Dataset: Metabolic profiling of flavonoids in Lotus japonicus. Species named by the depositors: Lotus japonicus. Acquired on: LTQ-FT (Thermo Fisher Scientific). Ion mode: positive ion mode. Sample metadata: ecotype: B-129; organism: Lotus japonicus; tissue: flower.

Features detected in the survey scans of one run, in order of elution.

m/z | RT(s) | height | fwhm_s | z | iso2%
1224.6281 | 3196 | 8.1e3 | 13 | - | -
810.8764 | 3196 | 4.9e3 | 20 | - | -
420.6909 | 3198 | 7.8e3 | 27 | - | -
480.9835 | 3206 | 8.1e3 | 87 | - | -
235.1803 | 3210 | 1.6e4 | 44 | - | -
407.9963 | 3210 | 6.9e3 | 60 | - | -
305.1432 | 3210 | 6.5e3 | 44 | - | -
813.9702 | 3210 | 6.0e3 | 18 | - | -
855.5033 | 3210 | 5.3e3 | 42 | - | -
272.3305 | 3210 | 4.7e3 | 207 | - | -
843.3538 | 3210 | 4.4e3 | 35 | - | -
1102.1894 | 3210 | 3.3e3 | 24 | - | -
270.3079 | 3213 | 3.5e3 | 45 | - | -
1336.8723 | 3216 | 5.2e3 | 19 | - | -
859.9839 | 3222 | 6.6e3 | 15 | - | -
676.1272 | 3222 | 4.5e3 | 44 | - | -
1046.2334 | 3224 | 5.0e3 | 62 | - | -
420.9390 | 3231 | 9.3e3 | 100 | - | -
482.9814 | 3231 | 5.5e3 | 21 | - | -
1217.5495 | 3231 | 4.4e3 | 15 | - | -
271.6653 | 3234 | 3.6e3 | 59 | - | -
270.3042 | 3234 | 3.4e3 | 28 | - | -
275.4246 | 3234 | 3.3e3 | 28 | - | -
841.3508 | 3237 | 1.5e4 | 140 | - | -
812.9161 | 3237 | 4.3e3 | 15 | - | -
810.8770 | 3237 | 3.4e3 | 84 | - | -
1101.6249 | 3240 | 8.1e3 | 19 | - | -
861.9821 | 3242 | 6.5e3 | 66 | - | -
820.9547 | 3242 | 6.0e3 | 159 | - | -
367.5708 | 3242 | 5.8e3 | 226 | - | -
814.9490 | 3242 | 4.5e3 | 42 | - | -
842.8517 | 3248 | 7.5e3 | 21 | - | -
309.9977 | 3248 | 7.3e3 | 100 | - | -
421.4387 | 3248 | 5.1e3 | 48 | - | -
810.3751 | 3248 | 3.8e3 | 26 | - | -
551.3503 | 3251 | 2.4e4 | 70 | - | -
270.3067 | 3251 | 3.7e3 | 27 | - | -
271.6649 | 3251 | 3.6e3 | 80 | - | -
408.9895 | 3251 | 3.4e3 | 44 | - | -
409.9942 | 3255 | 5.5e3 | 42 | - | -
